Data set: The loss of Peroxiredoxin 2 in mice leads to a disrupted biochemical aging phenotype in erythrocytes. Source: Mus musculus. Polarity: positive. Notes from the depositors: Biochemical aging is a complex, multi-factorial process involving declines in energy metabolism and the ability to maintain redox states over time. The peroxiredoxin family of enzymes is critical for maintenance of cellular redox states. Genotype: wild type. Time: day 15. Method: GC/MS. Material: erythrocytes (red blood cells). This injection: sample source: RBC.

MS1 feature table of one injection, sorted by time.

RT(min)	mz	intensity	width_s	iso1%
6.90	217.1	2.1e5	1	-
6.90	116.1	1.5e5	1	-
6.90	116.9	1.4e5	1	-
6.90	189.2	1.3e5	2	-
6.90	114.1	1.3e5	2	-
6.90	306.1	1.3e5	1	27
6.90	216.2	1.2e5	1	-
6.90	101.1	1.2e5	2	-
6.90	202.3	1.1e5	2	-
6.90	103.1	1.0e5	2	-
6.90	190.2	7.3e4	2	-
6.90	130.2	6.4e4	1	-
6.90	222.1	6.4e4	1	26
6.90	98.7	6.1e4	2	-
6.91	217.5	2.4e5	2	-
6.91	59.1	1.7e5	2	-
6.91	131.1	1.5e5	1	-
6.91	71.2	1.4e5	2	-
6.91	213.3	8.2e4	2	-
6.91	57.1	6.9e4	2	-
6.91	182.1	1.8e5	1	-
6.91	238.9	1.7e5	1	-
6.91	98.1	1.5e5	1	-
6.91	69.0	1.4e5	3	-
6.91	70.0	1.3e5	1	-
6.91	58.1	1.1e5	1	-
6.91	212.8	1.0e5	1	-
6.91	167.2	9.9e4	1	-
6.91	169.1	8.9e4	1	-
6.91	112.4	8.6e4	2	-
6.91	99.3	8.6e4	1	-
6.91	56.2	7.3e4	2	-
6.91	86.1	6.7e4	2	-
6.91	84.3	6.7e4	2	-
6.91	214.0	6.6e4	1	-
6.91	61.0	6.5e4	1	-
6.91	85.3	6.4e4	2	-
6.92	119.9	7.8e4	2	-
6.93	215.3	1.1e5	1	-
6.93	299.1	9.9e4	2	-
6.94	131.0	8.0e4	2	-
6.94	299.3	7.9e4	2	-
6.95	221.2	1.4e5	1	-
6.95	198.2	9.5e4	1	-
6.95	281.1	9.3e4	2	-
6.96	188.1	7.2e4	2	-
6.97	126.1	6.2e4	1	-
6.98	149.1	7.7e4	2	-
7.01	205.9	7.2e4	5	-
7.02	281.2	8.2e4	3	-
7.03	130.0	7.4e4	2	-
7.03	172.4	6.9e4	1	-
7.03	100.9	6.6e4	1	-
7.03	58.1	1.7e5	1	-
7.03	172.0	1.6e5	1	-
7.03	126.0	1.6e5	1	-
7.03	100.1	1.5e5	1	-
7.03	217.2	1.2e5	1	21
7.03	115.2	9.6e4	1	-
7.03	131.0	9.5e4	2	-
7.03	280.9	9.4e4	4	-
7.03	59.1	7.6e4	2	-
7.03	71.0	7.4e4	1	-
7.03	97.8	6.9e4	1	-
7.03	145.4	6.0e4	2	-
7.04	117.0	1.3e5	1	-
7.04	148.2	1.2e5	1	-
7.04	206.5	1.0e5	1	-
7.04	188.2	9.0e4	3	-
7.04	215.8	1.1e5	2	-
7.06	96.3	6.7e4	1	-
7.08	70.0	7.2e4	1	-
7.08	192.0	6.3e4	1	-
7.09	112.3	2.6e5	1	-
7.09	56.2	1.5e5	2	-
7.09	69.0	1.3e5	4	-
7.09	191.1	8.4e4	5	-
7.09	96.0	2.2e5	1	-
7.09	113.1	8.2e4	1	-
7.09	68.0	8.9e4	2	-
7.09	55.3	8.6e4	2	-
7.10	59.1	7.1e4	4	-
7.10	169.5	6.4e4	1	-
7.10	203.3	6.0e4	1	-
7.10	291.3	1.5e5	1	-
7.10	74.1	1.5e5	3	-
7.10	133.1	1.2e5	1	-
7.10	293.2	9.5e4	1	-
7.10	217.3	9.5e4	1	-
7.10	101.1	9.5e4	2	-
7.10	100.3	7.1e4	2	-
7.10	149.2	6.8e4	1	-
7.11	281.2	1.2e5	3	-
7.11	146.4	1.1e5	2	-
7.11	57.1	1.0e5	1	-
7.11	292.1	1.0e5	2	-
7.11	202.2	7.9e4	1	-
7.11	131.2	7.5e4	2	-
7.11	116.4	7.3e4	2	-
7.11	100.1	6.1e4	2	-
7.12	206.3	1.0e5	2	-
7.13	299.1	8.9e4	5	-
7.14	132.7	8.4e4	2	-
7.14	149.2	7.0e4	2	-
7.15	95.9	6.3e4	4	-
7.16	188.2	6.7e4	1	-
7.17	72.1	1.4e5	3	-
7.17	206.3	7.2e4	3	-
7.17	69.1	7.1e4	3	-
7.19	132.8	6.4e4	3	-
7.20	192.1	7.5e4	5	-
7.21	69.2	8.7e4	3	-
7.21	188.2	9.0e4	1	-
7.21	76.1	7.4e4	4	-
7.26	96.1	7.8e4	4	-
7.27	191.1	9.0e4	6	-
7.27	281.2	1.2e5	1	-
7.28	69.0	9.7e4	7	-
7.29	192.2	7.1e4	3	-
7.29	59.2	6.8e4	1	-
7.30	76.0	8.0e4	3	-
7.30	193.0	6.6e4	2	-
7.30	221.2	6.2e4	3	-
7.31	209.1	7.3e4	6	-
7.32	269.1	8.0e4	1	-
7.32	114.1	9.1e4	2	-
7.32	131.0	6.3e4	1	-
7.32	282.2	6.2e4	1	-
7.32	188.2	6.0e4	2	-
7.33	206.3	1.2e5	3	-
7.34	133.1	8.4e4	1	-
7.34	191.3	6.6e4	4	-
7.36	119.6	7.6e4	2	-
7.37	205.5	6.2e4	4	-
7.37	149.1	8.5e4	1	-
7.37	132.9	6.7e4	1	-
7.38	281.5	7.1e4	3	-
7.39	244.2	1.3e5	1	27
7.39	281.1	1.2e5	4	31
7.39	148.1	7.2e4	2	-
7.39	191.0	6.1e4	1	-
7.39	131.3	6.3e4	2	-
7.40	124.4	1.5e5	1	-
7.40	74.1	1.3e5	4	-
7.40	96.0	9.5e4	1	-
7.40	69.9	8.0e4	1	-
7.40	144.1	7.9e4	1	-
7.40	81.1	7.2e4	1	-
7.40	133.2	7.0e4	2	-
7.41	56.2	1.6e5	1	-
7.41	72.1	1.4e5	2	-
7.41	124.9	1.3e5	2	-
7.41	110.2	1.1e5	1	-
7.41	55.2	8.7e4	1	-
7.41	93.2	6.5e4	1	-
7.41	53.1	6.4e4	1	-
7.41	69.0	1.0e5	4	-
7.41	209.1	7.2e4	3	-
7.41	98.1	6.0e4	1	-
7.43	206.4	1.0e5	2	-
7.47	65.9	6.8e4	1	-
7.47	299.0	6.1e4	2	-
7.48	133.0	7.7e4	2	-
7.49	119.1	6.4e4	2	-
7.51	191.1	8.0e4	7	-
7.51	96.1	7.6e4	2	-
7.52	148.2	9.8e4	2	-
7.52	115.0	8.3e4	2	-
7.52	145.4	6.3e4	2	-
7.53	206.6	1.7e5	2	-
7.54	299.3	7.8e4	2	-
7.54	188.3	7.0e4	2	-
7.54	267.0	6.3e4	1	-
7.55	72.3	1.0e5	2	-
7.56	96.1	7.2e4	3	-
7.57	95.9	9.4e4	3	-
7.58	149.1	7.1e4	3	-
7.58	209.2	9.2e4	5	-
7.59	146.3	7.1e4	3	-
7.60	281.1	1.2e5	1	-
7.60	69.2	6.2e4	2	-
7.61	206.3	6.6e4	2	-
7.62	133.2	8.7e4	2	-
7.63	192.1	7.7e4	2	-
7.64	206.6	1.9e5	1	-
7.64	209.1	7.5e4	3	-
7.65	208.1	1.5e5	3	-
7.66	74.0	9.6e4	4	-
7.66	174.1	9.1e4	1	-
7.66	96.2	6.4e4	4	-
7.66	146.3	1.5e5	3	-
7.66	230.2	2.0e5	2	-
7.66	188.1	1.3e5	1	-
7.66	229.2	8.1e4	1	-
7.66	231.1	7.6e4	1	11
7.67	59.1	6.9e4	2	-
7.67	95.3	6.6e4	1	-
7.68	71.3	6.1e4	2	-
7.68	117.1	6.2e4	2	-
7.69	163.1	1.6e5	2	-
